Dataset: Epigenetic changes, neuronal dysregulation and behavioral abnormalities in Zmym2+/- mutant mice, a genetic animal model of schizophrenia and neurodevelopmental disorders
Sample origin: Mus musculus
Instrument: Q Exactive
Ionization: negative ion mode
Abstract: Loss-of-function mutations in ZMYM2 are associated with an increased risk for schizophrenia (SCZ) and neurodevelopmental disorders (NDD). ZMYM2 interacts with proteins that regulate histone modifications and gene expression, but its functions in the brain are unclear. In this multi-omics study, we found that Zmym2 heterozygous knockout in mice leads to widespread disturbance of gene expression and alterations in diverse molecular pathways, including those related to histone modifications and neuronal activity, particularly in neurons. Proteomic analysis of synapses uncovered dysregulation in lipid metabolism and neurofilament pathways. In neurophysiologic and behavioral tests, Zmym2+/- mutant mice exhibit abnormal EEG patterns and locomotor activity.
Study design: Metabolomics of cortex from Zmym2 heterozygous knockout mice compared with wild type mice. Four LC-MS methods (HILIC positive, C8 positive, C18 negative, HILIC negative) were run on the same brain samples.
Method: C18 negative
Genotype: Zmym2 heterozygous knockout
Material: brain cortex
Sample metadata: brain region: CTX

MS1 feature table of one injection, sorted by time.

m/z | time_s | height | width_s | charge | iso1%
112.986 | 576 | 1.1e6 | 2 | - | -
117.929 | 576 | 7.8e5 | 3 | - | -
118.918 | 576 | 5.9e5 | 9 | - | -
309.170 | 577 | 1.3e6 | 7 | 1 | 19
112.986 | 577 | 1.1e6 | 2 | - | -
117.929 | 579 | 7.9e5 | 3 | - | -
88.988 | 579 | 5.3e5 | 7 | - | -
140.986 | 579 | 4.8e5 | 8 | - | -
122.976 | 579 | 9.0e5 | 2 | - | -
98.956 | 579 | 5.5e5 | 6 | - | -
121.999 | 579 | 4.0e5 | 17 | - | -
138.970 | 579 | 3.6e5 | 53 | - | -
112.985 | 580 | 1.3e6 | 2 | - | -
112.986 | 582 | 1.2e6 | 6 | - | -
117.929 | 582 | 7.9e5 | 4 | - | -
121.999 | 582 | 4.0e5 | 5 | - | -
122.976 | 582 | 7.9e5 | 2 | - | -
140.986 | 583 | 4.3e5 | 1 | - | -
329.212 | 584 | 7.8e5 | 3 | 1 | 22
189.128 | 584 | 4.8e5 | 3 | 1 | 14
233.118 | 584 | 5.0e5 | 3 | 1 | 17
140.986 | 584 | 4.8e5 | 2 | - | -
415.209 | 584 | 4.6e5 | 3 | 1 | 24
117.929 | 585 | 7.8e5 | 2 | - | -
88.988 | 585 | 5.4e5 | 5 | - | -
224.165 | 586 | 4.0e5 | 3 | 1 | 13
299.186 | 586 | 3.1e5 | 25 | - | -
112.986 | 587 | 1.1e6 | 1 | - | -
112.986 | 588 | 1.2e6 | 1 | - | -
88.988 | 588 | 5.3e5 | 2 | - | -
140.986 | 588 | 4.3e5 | 3 | - | -
122.976 | 588 | 9.1e5 | 2 | - | -
112.986 | 590 | 1.2e6 | 3 | - | -
117.929 | 590 | 8.0e5 | 5 | - | -
140.986 | 590 | 4.4e5 | 2 | - | -
117.019 | 590 | 3.9e5 | 146 | - | -
122.976 | 591 | 8.0e5 | 1 | - | -
243.196 | 591 | 2.2e6 | 3 | 1 | 14
122.976 | 592 | 9.5e5 | 3 | - | -
88.988 | 592 | 4.7e5 | 2 | - | -
140.986 | 592 | 4.5e5 | 2 | - | -
239.129 | 592 | 8.6e5 | 4 | 1 | 14
117.929 | 592 | 8.0e5 | 3 | - | -
195.139 | 592 | 7.7e5 | 5 | 1 | 13
98.956 | 593 | 5.6e5 | 13 | - | -
121.999 | 593 | 4.1e5 | 10 | - | -
114.934 | 593 | 3.8e5 | 17 | - | -
112.986 | 593 | 1.2e6 | 3 | - | -
88.988 | 593 | 4.9e5 | 3 | - | -
117.929 | 594 | 7.6e5 | 3 | - | -
287.222 | 594 | 4.3e5 | 3 | 1 | 16
122.976 | 596 | 9.2e5 | 3 | - | -
343.212 | 598 | 1.7e6 | 3 | 1 | 18
112.986 | 598 | 1.2e6 | 1 | - | -
98.956 | 598 | 5.1e5 | 3 | - | -
88.988 | 598 | 5.1e5 | 3 | - | -
121.999 | 598 | 4.0e5 | 7 | - | -
150.963 | 598 | 3.1e5 | 17 | - | -
512.298 | 599 | 3.5e5 | 3 | 1 | 26
122.976 | 599 | 8.6e5 | 3 | - | -
117.929 | 599 | 8.3e5 | 4 | - | -
415.317 | 599 | 4.6e5 | 3 | 1 | 21
140.986 | 599 | 4.3e5 | 4 | - | -
152.986 | 600 | 3.0e5 | 1 | - | -
112.986 | 600 | 1.0e6 | 1 | - | -
112.986 | 602 | 1.2e6 | 3 | - | -
117.929 | 602 | 7.9e5 | 3 | - | -
98.956 | 602 | 4.7e5 | 3 | - | -
117.929 | 605 | 7.8e5 | 2 | - | -
88.988 | 605 | 4.7e5 | 4 | - | -
194.082 | 606 | 2.3e6 | 6 | 1 | 11
241.181 | 606 | 4.0e5 | 4 | 1 | 13
287.222 | 606 | 2.8e5 | 3 | 1 | 18
118.918 | 607 | 6.8e5 | 30 | - | -
98.956 | 607 | 5.2e5 | 3 | - | -
378.241 | 607 | 3.5e5 | 3 | 1 | 27
122.976 | 608 | 9.0e5 | 4 | 1 | 3
88.988 | 608 | 4.6e5 | 1 | - | -
121.999 | 608 | 4.3e5 | 9 | - | -
88.988 | 609 | 4.3e5 | 1 | - | -
271.191 | 610 | 2.3e6 | 3 | 1 | 15
140.986 | 610 | 3.9e5 | 1 | - | -
122.976 | 611 | 8.6e5 | 3 | 1 | 3
98.956 | 611 | 4.7e5 | 1 | - | -
117.929 | 612 | 8.5e5 | 8 | - | -
88.988 | 612 | 4.5e5 | 2 | - | -
255.233 | 612 | 3.2e5 | 4 | - | -
215.165 | 612 | 3.4e5 | 3 | - | -
122.976 | 613 | 9.1e5 | 3 | - | -
174.956 | 613 | 1.5e6 | 82 | - | -
98.956 | 613 | 5.1e5 | 2 | - | -
88.988 | 613 | 4.8e5 | 4 | - | -
121.999 | 613 | 4.5e5 | 4 | 1 | 5
98.956 | 614 | 4.7e5 | 1 | - | -
512.298 | 614 | 1.1e6 | 3 | 1 | 26
122.976 | 615 | 8.7e5 | 2 | - | -
112.986 | 616 | 1.2e6 | 12 | - | -
117.929 | 616 | 7.9e5 | 3 | - | -
98.956 | 616 | 4.9e5 | 3 | - | -
140.986 | 616 | 4.2e5 | 3 | - | -
255.196 | 616 | 3.1e5 | 4 | 1 | 17
393.249 | 616 | 3.4e5 | 3 | 1 | 23
122.976 | 617 | 8.1e5 | 2 | - | -
88.988 | 617 | 4.4e5 | 2 | - | -
88.988 | 618 | 4.4e5 | 2 | - | -
112.986 | 618 | 1.1e6 | 3 | - | -
117.929 | 619 | 7.6e5 | 2 | - | -
98.956 | 619 | 4.6e5 | 2 | - | -
114.934 | 619 | 3.7e5 | 20 | - | -
266.103 | 620 | 1.2e6 | 4 | 1 | 13
98.956 | 620 | 4.4e5 | 2 | - | -
121.999 | 620 | 4.3e5 | 5 | - | -
140.986 | 621 | 4.1e5 | 3 | - | -
117.929 | 622 | 7.9e5 | 3 | - | -
122.976 | 622 | 8.7e5 | 2 | - | -
121.999 | 622 | 4.3e5 | 7 | - | -
112.986 | 623 | 1.1e6 | 5 | - | -
118.918 | 623 | 6.6e5 | 17 | - | -
122.976 | 625 | 8.4e5 | 5 | - | -
538.314 | 625 | 6.0e5 | 3 | 1 | 26
117.929 | 625 | 7.9e5 | 2 | - | -
88.988 | 625 | 4.2e5 | 4 | - | -
138.970 | 625 | 3.0e5 | 2 | - | -
140.986 | 626 | 3.9e5 | 2 | - | -
140.986 | 626 | 3.8e5 | 2 | - | -
112.986 | 627 | 1.1e6 | 5 | - | -
117.929 | 627 | 7.9e5 | 2 | - | -
263.165 | 628 | 4.2e5 | 4 | 1 | 18
88.988 | 630 | 4.2e5 | 2 | - | -
112.986 | 631 | 1.2e6 | 2 | - | -
122.976 | 631 | 8.9e5 | 5 | - | -
88.988 | 631 | 4.3e5 | 3 | - | -
140.986 | 631 | 3.8e5 | 4 | - | -
117.929 | 632 | 8.2e5 | 5 | - | -
140.986 | 632 | 3.9e5 | 1 | - | -
114.934 | 633 | 3.6e5 | 7 | - | -
122.976 | 633 | 8.5e5 | 2 | - | -
538.314 | 634 | 3.7e5 | 3 | 1 | 27
112.986 | 635 | 1.1e6 | 3 | - | -
122.976 | 635 | 8.4e5 | 2 | - | -
450.262 | 636 | 1.1e6 | 3 | 1 | 25
257.212 | 636 | 7.5e5 | 3 | 1 | 16
279.196 | 637 | 3.0e6 | 3 | 1 | 17
112.986 | 637 | 1.2e6 | 1 | 1 | 3
121.999 | 637 | 5.0e5 | 25 | - | -
98.956 | 637 | 4.9e5 | 20 | - | -
122.976 | 637 | 8.9e5 | 2 | - | -
117.929 | 637 | 8.5e5 | 3 | - | -
485.144 | 637 | 6.9e5 | 3 | 1 | 25
88.988 | 637 | 4.6e5 | 3 | - | -
524.298 | 637 | 3.9e5 | 88 | - | -
140.986 | 638 | 4.4e5 | 4 | - | -
112.986 | 638 | 1.2e6 | 1 | - | -
122.976 | 638 | 9.1e5 | 2 | - | -
118.918 | 638 | 7.3e5 | 10 | - | -
538.314 | 639 | 2.3e6 | 3 | 1 | 25
117.929 | 641 | 7.8e5 | 2 | - | -
140.986 | 641 | 3.6e5 | 2 | - | -
118.918 | 642 | 7.1e5 | 2 | - | -
88.988 | 642 | 4.4e5 | 2 | - | -
118.918 | 642 | 6.6e5 | 1 | - | -
114.934 | 642 | 3.8e5 | 14 | - | -
117.928 | 643 | 7.7e5 | 2 | - | -
117.928 | 644 | 8.0e5 | 2 | - | -
140.986 | 644 | 3.7e5 | 2 | - | -
315.253 | 644 | 1.1e6 | 3 | 1 | 18
112.985 | 645 | 1.1e6 | 4 | - | -
140.986 | 645 | 3.4e5 | 2 | - | -
112.986 | 646 | 1.1e6 | 3 | - | -
117.929 | 646 | 8.4e5 | 5 | - | -
118.918 | 646 | 7.1e5 | 4 | - | -
122.976 | 647 | 8.4e5 | 2 | - | -
140.986 | 647 | 3.6e5 | 2 | - | -
118.918 | 648 | 7.1e5 | 4 | - | -
112.986 | 650 | 1.1e6 | 2 | - | -
285.207 | 651 | 1.7e6 | 3 | 1 | 17
255.196 | 652 | 3.4e5 | 4 | 1 | 19
122.976 | 653 | 8.3e5 | 5 | - | -
88.988 | 653 | 4.0e5 | 13 | - | -
112.986 | 654 | 1.0e6 | 3 | - | -
118.918 | 654 | 7.9e5 | 3 | - | -
564.329 | 654 | 6.0e5 | 3 | 1 | 28
121.999 | 654 | 5.2e5 | 10 | 1 | 8
140.986 | 654 | 3.9e5 | 6 | - | -
526.313 | 654 | 3.7e5 | 3 | 1 | 25
644.226 | 654 | 2.9e5 | 3 | 1 | 28
592.264 | 654 | 1.3e6 | 3 | 1 | 27
609.254 | 654 | 5.6e5 | 3 | 1 | 27
622.244 | 654 | 4.8e5 | 3 | 1 | 37
114.934 | 654 | 4.0e5 | 7 | - | -
171.139 | 654 | 4.0e5 | 4 | 1 | 14
585.254 | 655 | 3.1e5 | 3 | - | -
89.024 | 655 | 1.2e6 | 17 | - | -
277.180 | 656 | 2.6e6 | 3 | 1 | 18
112.985 | 656 | 1.1e6 | 3 | 1 | 3
122.976 | 656 | 1.0e6 | 7 | - | -
117.929 | 656 | 9.7e5 | 7 | - | -
568.265 | 656 | 7.4e5 | 3 | 1 | 28
315.253 | 656 | 5.6e5 | 3 | 1 | 20
524.297 | 657 | 4.0e5 | 7 | 1 | 28
629.319 | 657 | 4.6e5 | 3 | 1 | 29
98.956 | 657 | 4.2e5 | 10 | - | -
656.317 | 658 | 5.1e5 | 3 | 1 | 31
140.986 | 658 | 3.3e5 | 2 | - | -
605.319 | 658 | 7.7e5 | 3 | 1 | 30
578.300 | 658 | 2.8e5 | 3 | 1 | 40
640.291 | 658 | 3.0e5 | 3 | 1 | 34
89.024 | 659 | 1.1e6 | 7 | - | -
112.985 | 659 | 1.0e6 | 2 | - | -
279.160 | 659 | 3.8e5 | 3 | 1 | 18
140.986 | 660 | 3.5e5 | 2 | - | -
315.254 | 661 | 1.0e6 | 3 | 1 | 21
112.986 | 661 | 1.0e6 | 2 | - | -
117.929 | 661 | 8.0e5 | 3 | - | -
140.986 | 663 | 3.8e5 | 2 | - | -
112.985 | 663 | 1.1e6 | 2 | - | -
98.956 | 664 | 4.1e5 | 39 | - | -
476.277 | 664 | 1.2e6 | 3 | 1 | 27
117.929 | 664 | 9.1e5 | 3 | - | -
202.941 | 664 | 4.3e5 | 257 | - | -
622.244 | 665 | 1.6e6 | 3 | 1 | 32
609.254 | 665 | 1.5e6 | 3 | 1 | 32
624.202 | 665 | 8.5e5 | 3 | 1 | 37
644.226 | 665 | 7.1e5 | 3 | 1 | 32
660.252 | 665 | 5.9e5 | 3 | - | -
121.999 | 665 | 5.4e5 | 3 | - | -
582.235 | 665 | 4.7e5 | 3 | - | -
140.986 | 665 | 4.1e5 | 2 | - | -
667.183 | 665 | 3.0e5 | 3 | 1 | 33
122.976 | 666 | 1.1e6 | 3 | - | -
151.015 | 666 | 7.9e5 | 85 | - | -
318.011 | 666 | 5.6e5 | 5 | 2 | 34
636.253 | 666 | 5.2e5 | 4 | 1 | 32
106.005 | 666 | 4.2e5 | 107 | - | -
654.234 | 666 | 3.9e5 | 3 | 1 | 42
138.970 | 666 | 3.4e5 | 89 | - | -
152.986 | 666 | 3.2e5 | 68 | - | -
614.271 | 666 | 2.8e5 | 3 | 1 | 35
637.028 | 666 | 3.9e5 | 4 | 1 | 46
114.934 | 666 | 3.7e5 | 12 | - | -
568.264 | 666 | 2.0e6 | 3 | 1 | 32
598.244 | 666 | 7.3e5 | 3 | 1 | 28
620.226 | 666 | 3.1e5 | 3 | 1 | 30
89.024 | 667 | 1.1e6 | 1 | - | -
122.976 | 667 | 9.7e5 | 2 | - | -
585.254 | 667 | 8.0e5 | 3 | 1 | 24
600.202 | 667 | 4.6e5 | 3 | 1 | 33
564.329 | 668 | 2.3e6 | 3 | 1 | 30
629.319 | 668 | 1.2e6 | 3 | 1 | 37
664.291 | 668 | 4.6e5 | 3 | 1 | 35
626.345 | 668 | 4.3e5 | 3 | 1 | 29
552.307 | 668 | 3.3e5 | 3 | 1 | 38
602.300 | 668 | 4.0e5 | 3 | 1 | 36
680.317 | 668 | 6.6e5 | 3 | 1 | 34
112.985 | 669 | 9.5e5 | 1 | - | -
117.929 | 669 | 8.2e5 | 3 | - | -
605.319 | 670 | 1.4e6 | 3 | 1 | 29
656.317 | 670 | 8.2e5 | 3 | 1 | 32
640.291 | 670 | 5.0e5 | 3 | 1 | 33
578.300 | 670 | 4.9e5 | 3 | - | -
602.345 | 670 | 4.2e5 | 3 | - | -
528.308 | 670 | 3.9e5 | 3 | 1 | 30
632.318 | 670 | 3.0e5 | 4 | 1 | 38
140.986 | 670 | 3.4e5 | 1 | - | -
122.976 | 670 | 8.5e5 | 1 | - | -
89.024 | 671 | 1.1e6 | 12 | - | -
112.985 | 671 | 9.7e5 | 2 | - | -
118.918 | 671 | 8.8e5 | 3 | - | -
491.868 | 671 | 5.3e5 | 3 | 1 | 10
489.871 | 671 | 2.8e5 | 3 | 1 | 8
474.878 | 672 | 2.6e6 | 3 | 1 | 13
318.904 | 672 | 2.0e6 | 3 | 1 | 7
316.907 | 672 | 1.6e6 | 3 | 1 | 7
426.876 | 672 | 1.6e6 | 3 | 1 | 10
472.881 | 672 | 1.4e6 | 3 | 1 | 11
432.867 | 672 | 1.1e6 | 3 | 1 | 9
122.976 | 672 | 9.2e5 | 1 | - | -
478.872 | 672 | 8.6e5 | 3 | 1 | 11
188.971 | 672 | 7.1e5 | 278 | - | -
464.849 | 672 | 5.0e5 | 3 | 1 | 13
280.930 | 672 | 4.0e5 | 3 | - | -
114.934 | 672 | 3.8e5 | 2 | - | -
282.927 | 672 | 3.8e5 | 3 | - | -
117.929 | 672 | 9.2e5 | 4 | - | -
88.988 | 672 | 4.0e5 | 25 | - | -
140.986 | 672 | 3.6e5 | 4 | - | -
112.986 | 673 | 1.2e6 | 6 | - | -
122.976 | 673 | 8.8e5 | 2 | - | -
327.217 | 674 | 3.2e5 | 7 | - | -
271.227 | 674 | 6.2e5 | 3 | 1 | 18
371.243 | 675 | 5.7e5 | 3 | 1 | 20
291.160 | 675 | 1.5e6 | 3 | 1 | 19
140.986 | 675 | 3.3e5 | 3 | - | -
122.976 | 676 | 8.7e5 | 5 | - | -
520.264 | 676 | 3.2e5 | 3 | 1 | 24
117.929 | 676 | 8.2e5 | 3 | - | -
140.986 | 677 | 3.3e5 | 2 | - | -
277.144 | 678 | 7.7e5 | 3 | 1 | 19
114.934 | 678 | 3.9e5 | 9 | - | -
117.929 | 678 | 8.3e5 | 2 | - | -
676.305 | 680 | 3.5e5 | 3 | 1 | 36
608.316 | 680 | 2.0e6 | 3 | 1 | 28
530.301 | 680 | 1.3e6 | 3 | 1 | 26
554.345 | 680 | 1.3e6 | 3 | 1 | 28
592.291 | 680 | 1.3e6 | 3 | 1 | 32
480.308 | 680 | 1.3e6 | 3 | 1 | 28
89.024 | 680 | 1.2e6 | 15 | - | -
112.985 | 680 | 1.0e6 | 1 | - | -
122.976 | 680 | 8.9e5 | 5 | - | -
584.319 | 680 | 5.9e5 | 3 | 1 | 30
612.260 | 680 | 5.5e5 | 3 | 1 | 32
625.307 | 680 | 4.7e5 | 3 | 1 | 24
117.929 | 681 | 8.3e5 | 3 | - | -
271.227 | 681 | 1.3e6 | 4 | 1 | 18
112.986 | 683 | 1.1e6 | 4 | - | -
502.293 | 683 | 3.3e5 | 3 | 1 | 24
313.181 | 683 | 6.6e5 | 3 | 1 | 20
271.992 | 684 | 1.9e6 | 4 | 1 | 10
526.293 | 685 | 7.4e5 | 3 | 1 | 31
140.986 | 686 | 3.2e5 | 4 | - | -
227.007 | 686 | 9.0e5 | 3 | 1 | 11
122.976 | 686 | 8.6e5 | 6 | - | -
112.986 | 687 | 1.1e6 | 6 | - | -
114.934 | 687 | 3.9e5 | 8 | - | -
460.283 | 687 | 3.0e5 | 3 | - | -
117.929 | 690 | 8.6e5 | 2 | - | -
118.918 | 691 | 7.8e5 | 10 | - | -
114.934 | 691 | 3.9e5 | 14 | - | -
140.986 | 691 | 3.3e5 | 5 | - | -
520.264 | 692 | 1.9e6 | 3 | 1 | 25
537.255 | 692 | 7.9e5 | 3 | 1 | 22
550.244 | 692 | 5.5e5 | 3 | 1 | 23
299.222 | 692 | 5.1e5 | 3 | 1 | 20
552.202 | 692 | 4.0e5 | 3 | 1 | 32
572.226 | 692 | 3.2e5 | 3 | 1 | 25
588.251 | 692 | 3.1e5 | 3 | 1 | 31
118.918 | 693 | 6.8e5 | 4 | - | -
89.024 | 694 | 1.1e6 | 1 | - | -
584.319 | 695 | 1.7e6 | 4 | 1 | 27
612.259 | 695 | 1.4e6 | 4 | 1 | 37
625.307 | 695 | 9.1e5 | 5 | 1 | 31
676.305 | 695 | 8.2e5 | 5 | 1 | 31
584.355 | 695 | 4.3e5 | 4 | 1 | 34
386.112 | 695 | 3.9e5 | 4 | - | -
670.288 | 695 | 2.9e5 | 4 | 1 | 31
122.976 | 695 | 9.6e5 | 2 | - | -
502.293 | 695 | 7.9e5 | 3 | 1 | 29
586.335 | 695 | 7.3e5 | 4 | 1 | 23
622.332 | 695 | 6.0e5 | 5 | 1 | 35
255.232 | 695 | 3.7e5 | 7 | - | -
140.986 | 695 | 3.7e5 | 7 | - | -
570.339 | 695 | 3.2e5 | 4 | - | -
89.024 | 696 | 1.2e6 | 3 | 1 | 4
152.986 | 696 | 2.8e5 | 38 | - | -
568.325 | 696 | 3.6e5 | 3 | 1 | 36
533.301 | 696 | 3.2e5 | 4 | 1 | 25
660.280 | 696 | 4.2e5 | 5 | - | -
598.287 | 697 | 3.5e5 | 5 | - | -
239.067 | 697 | 2.0e6 | 4 | 1 | 13
269.212 | 697 | 8.6e5 | 3 | 1 | 16
112.985 | 698 | 9.7e5 | 3 | 1 | 3
590.345 | 698 | 8.4e5 | 3 | 1 | 29
122.976 | 698 | 8.4e5 | 2 | - | -
271.227 | 699 | 3.7e5 | 4 | 1 | 19
578.325 | 699 | 3.7e5 | 3 | 1 | 41
112.986 | 700 | 9.5e5 | 3 | - | -
106.041 | 700 | 3.0e5 | 1 | - | -
546.280 | 701 | 3.3e5 | 3 | 1 | 22
140.986 | 702 | 3.1e5 | 2 | - | -
117.929 | 702 | 8.4e5 | 5 | - | -
89.024 | 703 | 1.0e6 | 7 | - | -
583.335 | 704 | 1.4e6 | 3 | 1 | 27
117.929 | 704 | 9.0e5 | 1 | - | -
122.976 | 704 | 8.9e5 | 3 | - | -
295.227 | 704 | 7.9e5 | 3 | 1 | 17
618.307 | 704 | 4.9e5 | 3 | 1 | 27
112.986 | 705 | 1.0e6 | 4 | - | -
634.332 | 705 | 7.5e5 | 3 | - | -
580.361 | 705 | 5.2e5 | 3 | 1 | 29
556.316 | 705 | 5.2e5 | 3 | - | -
506.324 | 705 | 4.1e5 | 3 | 1 | 26
89.024 | 705 | 1.0e6 | 11 | - | -
526.293 | 706 | 1.2e6 | 3 | 1 | 33
112.986 | 706 | 9.5e5 | 2 | - | -
271.227 | 706 | 3.4e5 | 4 | 1 | 17
221.154 | 707 | 9.2e5 | 3 | 1 | 13
112.986 | 707 | 1.1e6 | 1 | - | -
140.986 | 708 | 3.0e5 | 1 | - | -
112.986 | 708 | 1.1e6 | 2 | - | -
343.227 | 708 | 4.2e5 | 3 | 1 | 25
114.934 | 708 | 3.8e5 | 6 | - | -
122.976 | 709 | 7.9e5 | 2 | 1 | 4
269.212 | 709 | 8.8e5 | 9 | 1 | 18
117.929 | 710 | 9.0e5 | 4 | - | -
140.986 | 710 | 2.9e5 | 5 | - | -
122.976 | 710 | 8.4e5 | 1 | - | -
118.918 | 710 | 7.8e5 | 36 | - | -
106.005 | 710 | 3.9e5 | 15 | - | -
191.946 | 711 | 3.6e5 | 64 | - | -
112.986 | 711 | 1.1e6 | 3 | - | -
